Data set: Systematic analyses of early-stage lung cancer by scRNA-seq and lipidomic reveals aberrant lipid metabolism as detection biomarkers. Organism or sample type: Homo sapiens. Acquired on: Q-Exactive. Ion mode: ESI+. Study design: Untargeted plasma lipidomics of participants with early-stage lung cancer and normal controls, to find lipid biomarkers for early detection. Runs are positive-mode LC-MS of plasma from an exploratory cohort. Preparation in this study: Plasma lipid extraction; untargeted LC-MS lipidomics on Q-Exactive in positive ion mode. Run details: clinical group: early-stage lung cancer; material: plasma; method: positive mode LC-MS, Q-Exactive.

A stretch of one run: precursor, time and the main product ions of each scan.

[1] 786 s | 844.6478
{787.6042, 31},{786.6013, 109},{185.0774, 32},{184.0736, 1000},{125.0001, 89},{86.0971, 157},{60.0817, 31}

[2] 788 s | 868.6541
{811.6054, 50},{810.6014, 170},{185.0768, 25},{184.0735, 1000},{125.0001, 92},{86.0971, 162}

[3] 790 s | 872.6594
{872.6598, 41},{814.6229, 20},{813.6108, 25},{786.5997, 52},{185.0774, 53},{184.0737, 1000},{125.0002, 109},{91.9312, 37},{86.0972, 179}

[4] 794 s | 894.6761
{837.6238, 44},{836.6152, 121},{185.0773, 30},{184.0737, 1000},{125.0001, 107},{91.9326, 22},{86.0971, 185}

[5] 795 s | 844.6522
{787.6042, 39},{786.6016, 128},{185.0777, 26},{184.0736, 1000},{125.0002, 95},{86.0971, 166},{60.0817, 28}

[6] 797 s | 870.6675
{813.6190, 54},{812.6168, 181},{185.0773, 41},{184.0736, 1000},{125.0002, 76},{86.0971, 157}

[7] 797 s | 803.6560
{385.2737, 27},{185.0773, 70},{184.0737, 1000},{125.0001, 100},{86.0972, 176},{60.0817, 36},{59.0613, 23}

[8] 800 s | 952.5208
{920.4961, 69},{544.3420, 95},{184.0737, 1000},{125.0002, 135},{91.9341, 50},{86.0971, 231}

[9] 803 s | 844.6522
{787.6039, 37},{786.6009, 138},{185.0770, 22},{184.0735, 1000},{125.0000, 90},{86.0971, 164},{60.0816, 34}

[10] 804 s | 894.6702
{837.6227, 37},{836.6176, 135},{185.0766, 39},{184.0736, 1000},{125.0000, 100},{91.9322, 34},{86.0971, 171}

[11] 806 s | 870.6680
{813.6190, 44},{812.6164, 128},{185.0770, 39},{184.0735, 1000},{125.0001, 84},{86.0971, 150}

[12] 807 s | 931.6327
{931.6340, 33},{914.6353, 36},{913.6373, 95},{185.0770, 36},{184.0736, 1000},{125.0002, 156},{104.1075, 43},{91.9310, 30},{86.0971, 228}

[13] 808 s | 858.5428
{858.5554, 41},{800.6177, 54},{185.0775, 28},{184.0736, 1000},{125.0001, 114},{86.0971, 211},{60.0816, 37}

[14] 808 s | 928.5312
{896.5027, 41},{520.3392, 81},{185.0766, 41},{184.0736, 1000},{125.0001, 111},{91.9319, 54},{86.0971, 236}

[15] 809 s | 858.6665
{800.6189, 58},{185.0772, 48},{184.0735, 1000},{146.9822, 22},{125.0001, 108},{91.9302, 24},{86.0971, 204},{60.0815, 27}

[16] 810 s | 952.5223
{921.5068, 24},{920.5052, 58},{544.3417, 82},{185.0770, 31},{184.0736, 1000},{125.0001, 112},{91.9295, 28},{86.0971, 205},{71.0736, 23}

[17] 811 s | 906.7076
{889.5743, 22},{849.6550, 40},{848.6511, 118},{185.0771, 40},{184.0736, 1000},{125.0000, 98},{104.1075, 29},{86.0971, 167}

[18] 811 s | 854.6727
{797.6254, 30},{796.6215, 125},{185.0772, 36},{184.0735, 1000},{125.0001, 82},{86.0971, 163},{60.0816, 32}

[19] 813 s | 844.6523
{787.6058, 38},{786.6008, 138},{185.0770, 27},{184.0735, 1000},{125.0001, 82},{86.0971, 152},{60.0816, 32}

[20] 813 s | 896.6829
{839.6360, 48},{838.6323, 160},{185.0774, 32},{184.0736, 1000},{125.0001, 90},{86.0971, 178}

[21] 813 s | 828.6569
{770.6049, 64},{185.0772, 62},{184.0736, 1000},{125.0002, 104},{86.0971, 188},{60.0816, 32}

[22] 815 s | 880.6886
{823.6398, 26},{822.6368, 98},{185.0768, 40},{184.0736, 1000},{125.0001, 112},{86.0972, 179}

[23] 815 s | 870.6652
{813.6189, 28},{812.6148, 115},{185.0773, 51},{184.0736, 1000},{125.0002, 80},{86.0971, 140}

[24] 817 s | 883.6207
{883.6253, 22},{185.0768, 55},{184.0736, 1000},{125.0001, 113},{91.9304, 33},{86.0971, 175}

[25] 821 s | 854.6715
{797.6209, 32},{796.6210, 117},{185.0768, 36},{184.0735, 1000},{125.0001, 85},{86.0971, 153},{60.0816, 26}

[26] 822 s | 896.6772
{839.6372, 36},{838.6313, 168},{185.0767, 29},{184.0736, 1000},{125.0002, 91},{91.9339, 22},{86.0971, 168}

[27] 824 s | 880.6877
{823.6456, 43},{822.6401, 116},{185.0771, 42},{184.0736, 1000},{146.9821, 20},{125.0002, 81},{104.1077, 23},{91.9349, 22},{86.0972, 160}

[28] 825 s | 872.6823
{815.6327, 39},{814.6308, 136},{813.6175, 25},{185.0773, 54},{184.0736, 1000},{125.0001, 76},{86.0971, 144}

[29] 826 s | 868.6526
{811.6168, 30},{810.6017, 121},{185.0774, 25},{184.0736, 1000},{125.0002, 82},{86.0972, 162}

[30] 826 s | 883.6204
{883.6215, 24},{825.6497, 27},{824.6492, 29},{185.0774, 50},{184.0737, 1000},{125.0001, 109},{91.9327, 43},{86.0972, 164}

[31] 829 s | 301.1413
{301.1427, 1000},{282.1392, 35},{106.0656, 244},{102.0917, 44},{91.9299, 63},{69.9221, 29},{59.0170, 38}

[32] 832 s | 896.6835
{839.6353, 38},{838.6352, 137},{185.0768, 49},{184.0736, 1000},{146.9819, 34},{125.0001, 108},{86.0971, 212}

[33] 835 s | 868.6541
{811.5984, 30},{810.6013, 127},{185.0770, 36},{184.0735, 1000},{125.0000, 90},{86.0970, 183}

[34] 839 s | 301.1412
{301.1419, 1000},{225.7780, 29},{216.1561, 26},{157.8708, 27},{106.0658, 204},{102.0919, 43},{93.0580, 34},{91.9332, 31},{91.9276, 29}

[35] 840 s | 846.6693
{789.6196, 30},{788.6170, 118},{787.5992, 21},{185.0771, 60},{184.0736, 1000},{125.0002, 84},{86.0971, 176},{60.0817, 31}

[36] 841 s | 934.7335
{917.5955, 22},{916.6354, 20},{877.6888, 46},{876.6839, 149},{185.0777, 34},{184.0736, 1000},{125.0002, 109},{104.1075, 36},{86.0971, 199}

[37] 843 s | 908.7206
{851.6749, 59},{850.6693, 180},{185.0776, 37},{184.0736, 1000},{125.0002, 99},{104.1075, 24},{91.9316, 32},{86.0972, 175}

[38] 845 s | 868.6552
{811.6039, 42},{810.6014, 134},{185.0771, 47},{184.0736, 1000},{125.0001, 89},{86.0971, 167}

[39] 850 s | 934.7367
{917.5911, 26},{877.6873, 53},{876.6843, 174},{185.0770, 34},{184.0736, 1000},{125.0002, 106},{104.1076, 32},{91.9296, 21},{86.0971, 196}

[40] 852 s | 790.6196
{186.0781, 104},{185.0771, 231},{184.0735, 1000},{125.0001, 112},{87.1004, 37},{86.0971, 192},{60.0816, 40}
